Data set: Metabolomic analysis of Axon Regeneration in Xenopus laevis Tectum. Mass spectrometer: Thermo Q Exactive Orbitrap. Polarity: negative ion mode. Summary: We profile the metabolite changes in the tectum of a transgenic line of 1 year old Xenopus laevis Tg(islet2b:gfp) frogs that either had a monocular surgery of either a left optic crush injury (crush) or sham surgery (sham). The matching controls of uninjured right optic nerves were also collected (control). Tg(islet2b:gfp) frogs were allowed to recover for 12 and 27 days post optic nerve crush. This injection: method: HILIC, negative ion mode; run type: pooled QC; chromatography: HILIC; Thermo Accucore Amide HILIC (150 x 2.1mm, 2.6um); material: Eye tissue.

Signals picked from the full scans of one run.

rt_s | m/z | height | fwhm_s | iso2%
433 | 182.9880 | 6.2e4 | 48 | -
433 | 212.9789 | 5.8e4 | 96 | -
433 | 222.0802 | 5.8e4 | 26 | -
435 | 180.9725 | 1.5e5 | 4 | -
435 | 302.1014 | 7.7e4 | 23 | -
437 | 144.9226 | 9.4e5 | 5 | -
437 | 194.9054 | 1.2e5 | 5 | -
438 | 155.8734 | 1.2e6 | 5 | -
438 | 214.1347 | 9.3e5 | 7 | -
438 | 186.1031 | 8.7e5 | 12 | -
438 | 189.9311 | 8.4e5 | 9 | 8
438 | 170.8702 | 7.3e5 | 4 | -
438 | 128.9586 | 5.7e5 | 10 | -
438 | 235.9261 | 5.6e5 | 4 | -
438 | 196.0723 | 5.2e5 | 8 | -
438 | 158.8460 | 4.9e5 | 4 | -
438 | 286.0813 | 4.6e5 | 10 | -
438 | 173.0844 | 4.3e5 | 17 | -
438 | 172.8673 | 4.2e5 | 4 | -
438 | 157.8716 | 4.2e5 | 5 | -
438 | 178.8149 | 2.9e5 | 4 | -
438 | 221.8004 | 2.8e5 | 6 | -
438 | 180.8991 | 2.7e5 | 4 | -
438 | 235.0837 | 2.6e5 | 5 | -
438 | 176.8168 | 2.5e5 | 5 | -
438 | 127.0003 | 2.4e5 | 14 | -
438 | 113.9879 | 2.2e5 | 75 | -
438 | 126.8801 | 2.2e5 | 4 | -
438 | 161.8418 | 2.1e5 | 4 | -
438 | 223.7985 | 2.0e5 | 6 | -
438 | 166.8325 | 2.0e5 | 4 | -
438 | 249.9420 | 2.0e5 | 4 | -
438 | 188.9327 | 1.9e5 | 8 | -
438 | 258.9162 | 1.9e5 | 5 | -
438 | 180.9725 | 1.7e5 | 12 | -
438 | 123.9011 | 1.5e5 | 4 | -
438 | 159.8687 | 1.5e5 | 6 | -
438 | 224.8034 | 1.4e5 | 4 | -
438 | 128.8772 | 1.4e5 | 4 | -
438 | 193.9262 | 1.4e5 | 8 | -
438 | 207.9309 | 1.3e5 | 4 | -
438 | 194.1030 | 1.3e5 | 5 | -
438 | 165.0005 | 1.2e5 | 6 | -
438 | 225.7957 | 1.2e5 | 7 | -
438 | 245.9474 | 1.1e5 | 17 | -
438 | 258.0467 | 1.1e5 | 17 | -
438 | 179.0555 | 8.6e4 | 8 | -
438 | 234.7615 | 8.0e4 | 8 | -
438 | 211.0649 | 7.7e4 | 13 | -
438 | 125.8993 | 7.3e4 | 6 | -
438 | 236.0960 | 7.3e4 | 13 | -
438 | 184.8860 | 7.2e4 | 6 | -
438 | 103.9191 | 7.2e4 | 4 | -
438 | 174.8643 | 7.0e4 | 4 | -
438 | 257.8195 | 6.3e4 | 4 | -
438 | 173.0937 | 6.2e4 | 14 | -
438 | 326.9038 | 5.6e4 | 6 | -
438 | 180.8122 | 5.5e4 | 6 | -
438 | 226.8013 | 5.3e4 | 7 | -
438 | 125.8981 | 5.2e4 | 9 | -
439 | 129.9748 | 5.7e4 | 37 | -
440 | 135.0749 | 3.3e5 | 7 | -
440 | 129.0547 | 1.3e5 | 9 | -
440 | 146.9224 | 5.1e4 | 6 | -
441 | 157.8712 | 1.6e5 | 13 | -
442 | 135.9700 | 1.9e5 | 6 | -
442 | 159.9856 | 7.0e4 | 25 | -
442 | 180.9516 | 4.9e4 | 6 | -
443 | 144.9226 | 3.1e5 | 4 | -
443 | 115.9196 | 3.0e5 | 4 | -
443 | 208.9343 | 1.8e5 | 5 | -
443 | 210.9313 | 7.3e4 | 6 | -
443 | 194.9053 | 6.0e4 | 6 | -
444 | 75.0075 | 4.0e5 | 35 | -
444 | 193.9262 | 1.3e5 | 5 | -
444 | 83.0238 | 1.2e5 | 14 | -
444 | 104.9527 | 9.7e4 | 14 | -
446 | 189.9311 | 7.0e5 | 15 | -
446 | 170.8702 | 6.7e5 | 4 | -
446 | 106.0399 | 6.3e5 | 7 | -
446 | 93.0067 | 4.8e5 | 6 | -
446 | 128.9586 | 4.4e5 | 4 | -
446 | 172.8672 | 3.9e5 | 4 | -
446 | 135.0749 | 3.4e5 | 6 | -
446 | 105.0182 | 3.4e5 | 20 | -
446 | 180.8990 | 2.5e5 | 5 | -
446 | 80.9736 | 2.4e5 | 17 | -
446 | 166.8325 | 1.9e5 | 4 | -
446 | 126.8800 | 1.9e5 | 5 | -
446 | 129.0547 | 1.7e5 | 8 | -
446 | 90.9324 | 1.0e5 | 122 | -
446 | 187.8605 | 8.2e4 | 4 | -
446 | 182.8961 | 7.8e4 | 5 | -
446 | 184.8860 | 6.9e4 | 7 | -
446 | 174.8643 | 6.1e4 | 8 | -
446 | 105.0447 | 5.8e4 | 19 | -
447 | 91.0113 | 5.9e4 | 6 | -
448 | 138.8592 | 5.8e5 | 8 | -
448 | 172.0836 | 1.5e5 | 7 | -
448 | 156.0558 | 8.5e4 | 7 | -
448 | 114.9888 | 6.9e4 | 67 | -
448 | 223.7984 | 6.5e4 | 16 | -
449 | 144.9226 | 8.1e5 | 4 | -
449 | 186.1031 | 5.8e5 | 14 | -
449 | 115.9196 | 5.5e5 | 4 | -
449 | 167.9310 | 3.3e5 | 25 | -
449 | 140.9852 | 3.2e5 | 9 | -
449 | 127.0002 | 2.3e5 | 4 | -
449 | 157.0110 | 8.4e4 | 27 | -
451 | 106.0399 | 4.6e5 | 4 | -
451 | 128.9586 | 2.8e5 | 4 | -
451 | 194.9238 | 9.3e4 | 128 | -
451 | 134.0462 | 6.9e4 | 14 | -
451 | 146.9222 | 4.8e4 | 4 | -
453 | 115.9196 | 1.0e6 | 4 | -
453 | 116.9274 | 7.3e5 | 4 | -
453 | 208.9343 | 2.1e5 | 4 | -
453 | 127.0003 | 2.0e5 | 5 | -
453 | 146.9651 | 1.6e5 | 72 | -
453 | 193.9262 | 1.5e5 | 7 | -
453 | 132.9664 | 9.0e4 | 4 | -
453 | 142.9953 | 6.1e4 | 57 | -
453 | 187.9413 | 4.9e4 | 4 | -
454 | 129.0547 | 1.2e5 | 4 | -
454 | 104.9527 | 1.0e5 | 15 | -
455 | 158.8459 | 3.5e5 | 4 | -
455 | 128.9586 | 2.9e5 | 6 | -
455 | 182.8962 | 6.7e4 | 10 | -
455 | 136.9088 | 6.6e4 | 6 | -
455 | 248.8871 | 5.1e4 | 7 | -
456 | 93.0067 | 4.3e5 | 5 | -
456 | 180.9725 | 1.5e5 | 27 | -
457 | 82.9529 | 9.1e5 | 12 | -
457 | 186.1031 | 5.2e5 | 5 | -
457 | 84.9500 | 2.9e5 | 14 | -
458 | 164.8355 | 6.5e5 | 7 | -
458 | 135.9700 | 1.8e5 | 8 | -
458 | 172.0842 | 1.6e5 | 17 | -
459 | 140.9852 | 3.1e5 | 10 | -
459 | 140.9118 | 1.3e5 | 16 | -
459 | 149.9360 | 1.1e5 | 174 | -
460 | 127.0003 | 2.2e5 | 6 | -
461 | 170.8702 | 9.8e5 | 4 | -
461 | 138.8592 | 9.6e5 | 4 | -
461 | 204.9438 | 7.6e5 | 9 | -
461 | 189.9311 | 6.9e5 | 8 | -
461 | 158.8460 | 6.7e5 | 4 | -
461 | 172.8673 | 6.5e5 | 4 | -
461 | 214.1347 | 5.6e5 | 26 | -
461 | 186.1032 | 5.4e5 | 5 | -
461 | 116.9274 | 5.1e5 | 7 | -
461 | 106.0399 | 3.5e5 | 3 | -
461 | 128.9586 | 3.4e5 | 4 | -
461 | 166.8325 | 3.2e5 | 4 | -
461 | 126.8801 | 3.0e5 | 4 | -
461 | 145.9409 | 3.0e5 | 8 | -
461 | 187.8606 | 2.5e5 | 4 | -
461 | 188.9326 | 2.2e5 | 9 | -
461 | 178.8149 | 1.8e5 | 4 | -
461 | 128.8771 | 1.7e5 | 4 | -
461 | 189.8576 | 1.7e5 | 4 | -
461 | 249.9420 | 1.6e5 | 4 | -
461 | 176.8168 | 1.2e5 | 5 | -
461 | 123.9011 | 1.1e5 | 7 | -
461 | 144.9424 | 1.0e5 | 10 | -
461 | 159.8687 | 9.6e4 | 13 | -
461 | 174.8643 | 8.8e4 | 4 | -
461 | 184.8860 | 8.6e4 | 4 | -
461 | 156.0559 | 8.1e4 | 7 | -
461 | 191.9285 | 7.9e4 | 9 | -
461 | 134.0462 | 6.0e4 | 25 | -
461 | 180.8130 | 5.8e4 | 5 | -
461 | 168.8749 | 5.3e4 | 5 | -
461 | 165.0005 | 5.2e4 | 5 | -
461 | 225.7956 | 5.0e4 | 5 | -
461 | 214.8969 | 5.0e4 | 5 | -
461 | 207.8364 | 5.0e4 | 4 | -
461 | 218.9596 | 4.9e4 | 6 | -
462 | 93.0067 | 4.8e5 | 6 | -
462 | 105.0182 | 3.4e5 | 7 | -
462 | 135.0749 | 3.0e5 | 13 | -
462 | 105.9593 | 1.2e5 | 7 | -
462 | 90.0265 | 6.8e4 | 26 | -
464 | 82.9529 | 6.5e5 | 13 | -
464 | 135.9700 | 2.0e5 | 6 | -
465 | 115.9196 | 9.7e5 | 3 | -
465 | 99.9246 | 7.3e5 | 6 | -
465 | 93.0067 | 4.1e5 | 5 | -
465 | 208.9342 | 2.3e5 | 6 | -
465 | 193.9262 | 1.5e5 | 12 | -
465 | 132.9664 | 7.3e4 | 16 | -
466 | 170.8704 | 2.4e5 | 5 | -
468 | 189.9311 | 4.7e5 | 7 | -
468 | 158.8460 | 3.4e5 | 5 | -
468 | 172.8672 | 2.9e5 | 4 | -
468 | 128.9586 | 2.5e5 | 10 | -
468 | 235.9261 | 2.1e5 | 27 | -
468 | 129.0547 | 1.4e5 | 12 | -
468 | 126.8800 | 1.3e5 | 4 | -
468 | 128.8771 | 8.5e4 | 4 | -
